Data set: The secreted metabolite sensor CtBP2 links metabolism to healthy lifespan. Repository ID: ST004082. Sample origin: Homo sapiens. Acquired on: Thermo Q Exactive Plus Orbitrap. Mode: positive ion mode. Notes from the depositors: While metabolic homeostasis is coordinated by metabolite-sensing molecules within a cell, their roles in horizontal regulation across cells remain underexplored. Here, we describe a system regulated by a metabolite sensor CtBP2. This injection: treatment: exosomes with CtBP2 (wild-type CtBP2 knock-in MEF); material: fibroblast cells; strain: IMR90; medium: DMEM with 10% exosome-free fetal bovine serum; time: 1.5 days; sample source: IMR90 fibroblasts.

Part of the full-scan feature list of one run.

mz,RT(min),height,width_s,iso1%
235.165,7.83,1.8e6,3,9
118.086,7.84,4.6e7,3,5
72.081,7.84,2.8e6,3,4
118.086,7.85,3.6e7,3,2
106.050,7.85,6.0e5,2,-
65.060,7.86,3.8e5,4,2
191.066,7.86,4.5e5,2,8
88.039,7.86,2.0e5,2,-
106.050,7.87,1.4e7,2,0
60.044,7.87,2.1e5,2,5
106.050,7.89,2.2e7,3,0
88.039,7.89,6.5e5,2,3
211.092,7.89,5.0e5,3,5
60.044,7.89,3.4e5,3,3
298.096,7.89,2.7e5,3,14
107.053,7.90,7.3e5,2,1
276.216,7.92,5.7e5,2,31
65.060,7.92,1.5e5,3,-
120.065,7.92,2.8e5,2,4
276.217,7.93,1.3e6,2,14
118.086,7.93,4.1e5,5,-
86.096,7.94,7.9e5,2,-
132.102,7.95,2.1e7,2,1
133.105,7.97,4.6e6,4,3
246.242,7.97,2.2e5,3,13
132.102,7.98,7.3e7,2,0
263.196,7.98,2.9e6,3,10
219.134,7.98,8.1e5,4,9
87.100,7.98,4.3e5,4,2
170.057,7.98,1.6e5,3,9
132.102,7.99,6.6e7,2,7
86.096,7.99,7.6e6,3,0
133.099,7.99,2.4e5,4,7
276.217,8.00,3.6e6,2,16
65.060,8.01,3.3e5,4,-
86.096,8.04,8.9e5,4,-
258.170,8.04,3.9e5,3,13
130.086,8.05,2.8e5,3,6
132.102,8.07,8.3e7,3,0
86.096,8.07,6.7e6,3,5
133.105,8.07,5.4e6,2,0
263.196,8.07,3.3e6,3,12
245.113,8.07,2.2e5,4,12
133.105,8.08,4.9e6,4,0
316.211,8.09,6.1e5,4,16
132.077,8.11,1.1e6,3,-
65.060,8.11,3.5e5,4,-
235.092,8.11,8.4e5,2,11
302.196,8.13,7.1e5,2,-
221.077,8.13,1.5e5,3,7
231.170,8.14,2.3e5,3,11
233.149,8.14,2.1e5,6,11
132.077,8.15,1.4e6,4,0
120.065,8.15,2.5e5,3,5
302.196,8.16,2.3e6,3,16
132.077,8.18,1.2e6,3,0
246.145,8.19,1.6e5,3,9
120.065,8.23,1.9e5,2,-
231.097,8.24,1.7e5,5,8
74.060,8.24,2.3e5,2,-
133.060,8.24,1.9e5,2,-
274.274,8.25,1.3e6,2,14
146.117,8.25,2.0e5,3,6
120.065,8.27,8.1e7,4,5
239.123,8.27,3.8e6,3,7
74.060,8.27,2.0e6,2,3
121.062,8.27,2.8e5,3,-
120.065,8.28,8.1e7,2,5
102.055,8.28,5.2e6,3,4
252.119,8.28,9.9e5,3,9
133.061,8.29,1.3e7,3,0
74.060,8.29,1.7e6,3,4
265.114,8.29,9.6e5,3,10
87.055,8.29,1.9e5,4,-
74.060,8.30,1.4e6,2,5
133.061,8.30,1.0e7,3,5
65.060,8.30,4.5e5,5,2
132.077,8.35,7.0e5,6,-
261.144,8.40,1.6e5,5,11
276.118,8.41,1.7e5,3,9
104.053,8.42,2.7e5,2,-
150.058,8.43,2.2e7,3,0
130.050,8.43,2.6e6,2,-
151.061,8.43,1.2e6,3,8
133.032,8.43,1.0e6,3,4
151.057,8.43,1.8e5,3,-
116.070,8.43,1.8e6,2,-
147.076,8.44,1.0e8,4,0
277.139,8.44,1.7e5,4,12
343.160,8.44,1.7e5,2,-
102.055,8.44,1.6e5,5,-
143.133,8.44,1.6e5,4,-
147.076,8.45,1.2e8,2,0
293.145,8.45,1.7e7,3,11
148.079,8.45,6.6e6,4,2
84.044,8.45,2.5e6,3,4
585.283,8.45,8.7e5,3,54
148.073,8.45,8.4e5,3,6
101.071,8.45,3.1e5,4,-
294.142,8.45,2.0e5,3,-
512.248,8.45,2.0e5,3,41
143.133,8.45,1.6e5,2,-
151.185,8.45,1.5e5,3,-
130.050,8.46,1.3e7,3,5
737.091,8.46,2.2e5,4,24
117.074,8.47,2.4e6,2,3
70.065,8.48,4.4e5,2,-
262.139,8.49,6.1e5,5,10
65.060,8.49,4.6e5,8,-
116.070,8.50,7.9e7,3,5
117.067,8.50,2.7e5,4,-
231.134,8.50,3.9e6,4,10
116.070,8.51,6.4e7,2,6
116.070,8.53,3.1e7,2,13
118.086,8.54,1.8e5,21,-
215.059,8.55,9.9e5,2,-
359.155,8.56,5.2e5,2,14
215.059,8.57,2.7e6,3,6
295.113,8.57,2.4e6,2,-
147.076,8.57,9.3e5,14,8
102.055,8.57,7.3e5,2,-
149.064,8.58,8.2e6,2,2
162.076,8.58,1.2e6,3,5
376.232,8.58,8.3e5,2,20
249.071,8.58,6.3e5,2,-
188.070,8.59,7.2e5,2,12
362.112,8.59,6.3e5,3,14
396.124,8.59,5.0e5,2,-
144.078,8.59,2.3e5,2,-
152.210,8.59,2.2e5,2,-
148.060,8.60,1.7e8,3,6
205.097,8.60,7.8e6,4,11
84.044,8.60,5.2e6,4,4
352.149,8.60,1.8e6,4,15
736.272,8.60,2.7e5,3,55
662.746,8.60,1.6e5,4,74
295.113,8.61,1.7e7,4,11
152.211,8.61,1.7e5,3,-
130.050,8.62,6.4e6,3,6
65.060,8.62,4.4e5,4,-
144.077,8.62,1.9e5,3,-
148.060,8.62,1.2e8,3,8
166.086,8.63,3.9e6,2,-
120.081,8.63,2.0e5,2,-
769.080,8.64,2.5e5,6,21
65.060,8.65,4.7e5,4,4
263.123,8.65,2.6e5,4,10
167.089,8.66,2.8e6,2,6
130.050,8.66,2.7e6,2,-
120.081,8.67,2.5e6,2,5
132.077,8.67,6.0e5,7,-
313.139,8.67,3.2e5,5,18
103.054,8.67,2.1e5,2,-
176.103,8.69,3.3e5,5,7
166.086,8.70,4.7e7,4,0
167.089,8.70,4.7e6,5,4
120.081,8.70,3.5e6,5,8
331.165,8.70,1.1e6,4,19
103.054,8.70,2.5e5,4,-
132.077,8.72,7.0e5,3,-
132.077,8.75,9.5e5,2,-
132.077,8.77,9.2e5,2,4
166.053,8.77,3.3e5,20,-
118.086,8.81,2.7e5,5,-
235.165,8.88,8.5e5,4,10
119.089,8.88,4.6e5,4,2
118.086,8.88,8.8e6,3,0
182.081,8.90,2.0e7,2,0
183.084,8.90,2.1e6,2,12
123.044,8.90,1.9e5,2,-
182.081,8.93,3.9e7,3,0
183.084,8.93,3.8e6,3,4
363.154,8.93,2.0e6,3,17
165.054,8.93,1.4e6,3,10
136.076,8.93,1.2e6,4,8
123.044,8.93,3.2e5,3,9
65.060,8.94,3.9e5,5,5
122.027,8.94,1.5e5,4,5
132.077,8.95,5.0e5,2,-
147.076,8.95,2.1e5,5,-
166.053,8.97,3.7e5,4,-
132.077,8.98,5.2e5,3,-
166.053,9.02,3.7e5,4,-
166.053,9.07,3.7e5,4,-
134.045,9.11,1.8e5,2,-
469.202,9.12,1.6e5,4,20
166.053,9.14,3.7e5,6,-
148.060,9.14,2.1e5,4,-
134.045,9.14,6.0e6,2,3
118.086,9.14,1.6e5,9,-
116.034,9.15,2.7e5,2,-
88.039,9.16,5.2e5,4,-
134.045,9.17,1.7e7,3,0
132.077,9.17,6.5e5,11,-
134.045,9.18,1.9e7,3,0
267.082,9.18,8.6e5,3,8
135.048,9.18,8.1e5,4,2
116.034,9.18,4.1e5,2,4
134.045,9.20,1.8e7,5,0
132.077,9.20,6.3e5,4,-
427.095,9.20,2.2e5,4,14
214.051,9.21,4.8e5,4,2
166.053,9.28,4.0e5,4,-
132.077,9.33,5.4e5,8,-
132.077,9.36,4.8e5,4,-
132.077,9.43,5.0e5,6,-
182.048,9.47,2.6e5,2,-
191.066,9.48,2.5e5,4,6
132.065,9.50,2.2e6,4,5
278.572,9.51,2.0e5,5,21
205.082,9.52,1.5e5,4,7
307.083,9.53,8.7e5,2,-
132.077,9.56,5.9e5,6,-
307.083,9.58,2.9e7,2,-
307.083,9.61,4.5e7,4,25
613.159,9.61,4.3e6,4,20
68.127,9.61,1.9e5,3,-
308.081,9.62,3.7e6,5,22
308.090,9.64,3.0e6,5,12
65.060,9.64,5.4e5,4,3
276.119,9.64,5.1e5,9,11
132.077,9.65,6.8e5,3,-
243.074,9.68,2.7e5,6,7
178.071,9.70,1.6e5,4,6
132.077,9.71,6.5e5,4,-
132.077,9.73,6.6e5,4,-
132.077,9.77,6.5e5,4,-
132.077,9.84,6.5e5,4,-
132.077,9.85,6.4e5,2,-
132.077,9.90,6.3e5,2,-
247.129,10.03,1.8e5,4,11
266.123,10.08,3.0e5,2,-
367.149,10.09,4.4e5,5,17
266.123,10.11,5.0e5,3,9
659.984,10.16,2.0e5,2,12
261.144,10.19,1.9e5,5,11
150.969,10.26,1.7e5,12,2
336.140,10.31,4.3e5,4,11
277.103,10.36,1.5e5,5,12
308.090,10.37,1.9e5,3,-
132.077,10.44,7.7e5,5,-
290.134,10.44,1.7e5,5,13
65.060,10.46,5.5e5,5,2
308.090,10.47,4.0e7,5,11
309.089,10.47,2.5e5,4,-
615.174,10.48,1.1e6,4,20
309.088,10.48,2.3e5,5,-
276.119,10.48,4.9e5,8,12
308.101,10.49,1.6e5,6,12
132.077,10.53,7.0e5,2,-
306.129,10.53,3.5e5,2,-
148.060,10.54,1.7e5,2,5
306.129,10.56,6.0e5,4,12
132.077,10.57,5.6e5,3,-
268.102,10.62,2.7e5,5,8
132.077,10.63,5.7e5,4,0
338.101,10.67,1.6e5,5,13
389.131,10.68,2.8e5,6,12
132.077,10.76,6.4e5,5,-
132.077,10.79,6.3e5,3,0
282.118,10.80,2.2e5,5,11
132.077,10.82,6.1e5,4,0
134.027,11.05,1.6e6,2,0
134.027,11.08,2.0e6,2,0
482.198,11.11,1.1e6,5,19
132.077,11.13,5.5e5,10,-
428.176,11.14,3.9e5,5,16
132.077,11.21,4.9e5,14,-
414.160,11.26,2.1e5,5,16
132.077,11.45,4.7e5,5,-
132.077,11.46,4.3e5,3,-
132.077,11.53,4.8e5,4,-
132.077,11.56,5.5e5,2,-
150.969,11.56,2.3e5,37,-
132.077,11.62,7.5e5,4,-
132.077,11.66,7.8e5,6,-
168.979,11.74,1.5e5,4,2
132.077,11.89,4.1e5,8,-
132.077,12.01,3.9e5,5,-
381.100,12.06,2.0e5,10,33
132.077,12.09,3.8e5,3,-
132.077,12.13,3.7e5,3,-
194.048,12.31,3.3e5,2,-
132.077,12.33,3.9e5,2,-
132.077,12.35,3.9e5,4,-
194.048,12.37,2.9e6,3,7
132.077,12.39,4.6e5,7,-
387.088,12.39,2.1e5,5,13
132.077,12.52,3.6e5,4,-
132.077,12.60,3.6e5,7,-
505.195,12.64,9.0e5,7,45
150.969,12.82,3.1e5,51,2
132.077,12.83,3.6e5,3,-
132.077,12.90,3.7e5,4,-
132.077,12.95,3.8e5,4,-
132.077,13.03,3.7e5,7,-
132.077,13.16,3.6e5,5,-
150.969,13.21,1.8e5,7,-
132.077,13.23,3.6e5,3,-
132.077,13.24,3.5e5,2,-
132.077,13.36,3.5e5,5,-
150.969,13.40,2.3e5,11,-
132.077,13.44,3.5e5,5,-
132.077,13.47,3.3e5,2,-
132.077,13.55,3.4e5,8,-
132.077,13.66,3.4e5,17,-
132.077,13.89,3.3e5,5,-
150.969,13.91,2.5e5,13,-
132.077,13.99,3.3e5,7,-
132.077,14.11,3.5e5,4,-
110.027,14.12,1.7e5,2,-
110.027,14.17,1.0e6,2,0
132.077,14.17,3.2e5,2,-
110.027,14.18,1.3e6,3,0
132.077,14.18,3.6e5,6,-
110.027,14.20,2.5e6,2,-
110.027,14.23,2.7e6,2,2
110.027,14.29,2.6e6,5,-
132.077,14.31,3.3e5,2,-
132.077,14.34,3.3e5,5,-
132.077,14.42,3.2e5,9,-
150.969,14.42,2.2e5,25,2
132.077,14.56,2.9e5,3,-
132.077,14.66,3.2e5,7,-
132.077,14.79,2.8e5,4,-
132.077,14.82,3.1e5,6,-
132.077,14.97,3.0e5,8,-
132.077,15.01,2.9e5,2,-
150.969,15.06,2.3e5,40,-
659.984,15.06,1.5e5,2,14
132.077,15.08,2.7e5,3,-
132.077,15.10,2.9e5,4,-
132.077,15.24,3.0e5,5,-
132.077,15.31,3.0e5,10,-
622.029,15.45,1.1e6,346,-
132.077,15.48,2.9e5,6,-
132.077,15.52,2.9e5,2,-
132.077,15.55,3.0e5,4,-
132.077,15.61,2.8e5,3,-
132.077,15.62,2.8e5,3,-
132.077,15.67,2.8e5,7,-
132.077,15.83,2.8e5,5,-
132.077,15.97,2.8e5,3,-
142.026,16.03,3.4e5,2,-
348.070,16.03,1.9e5,17,10
142.026,16.08,6.1e5,3,-
150.969,16.08,2.8e5,5,2
142.026,16.12,7.1e5,4,3
132.077,16.14,3.1e5,5,-
150.969,16.21,2.4e5,10,-
184.073,16.22,2.3e5,2,-
132.077,16.25,2.7e5,3,-
184.073,16.29,3.9e6,3,-
184.073,16.35,1.2e7,4,-
65.060,16.35,1.6e5,3,-
550.205,16.37,4.9e5,10,15
367.139,16.38,2.1e6,8,10
185.076,16.41,6.9e5,8,2
132.077,16.42,1.9e5,7,-
185.077,16.45,4.3e5,2,-
132.077,16.48,2.2e5,4,-
132.077,16.52,2.4e5,3,-
132.077,16.55,2.7e5,2,-
150.969,16.57,2.2e5,53,2
132.077,16.60,2.7e5,4,-
324.059,16.61,2.6e5,13,11
132.077,16.64,2.5e5,3,-
132.077,16.72,2.6e5,8,-
132.077,16.82,2.6e5,2,-
132.077,16.83,2.6e5,6,-
132.077,16.86,2.6e5,3,-
622.029,16.86,1.0e6,50,12
132.077,16.93,2.7e5,9,-
132.077,17.03,2.4e5,4,-
61.040,17.09,1.6e5,6,1
132.077,17.10,2.4e5,3,-
132.077,17.13,2.6e5,4,-
61.040,17.14,1.6e5,5,-
132.077,17.22,2.6e5,6,-
332.561,17.23,1.1e6,5,-
258.110,17.30,2.6e5,2,-
216.063,17.35,8.2e5,3,-
216.063,17.47,2.3e6,11,-
258.110,17.48,7.5e6,11,9
473.165,17.48,2.0e5,8,13
332.561,17.49,1.6e6,16,-
515.212,17.49,7.5e5,9,15
132.077,17.49,1.6e5,4,-
333.063,17.52,4.1e5,27,4
664.116,17.52,3.1e5,31,23
332.561,17.56,1.8e6,10,-
132.077,17.60,2.0e5,4,-
183.086,17.62,4.3e5,2,-
165.076,17.64,3.2e5,2,-
129.054,17.65,1.9e5,2,-
114.091,17.67,1.6e5,8,-
111.044,17.67,1.5e5,2,-
132.077,17.68,3.5e5,5,4
183.086,17.69,2.3e7,3,-
147.065,17.69,9.5e5,3,-
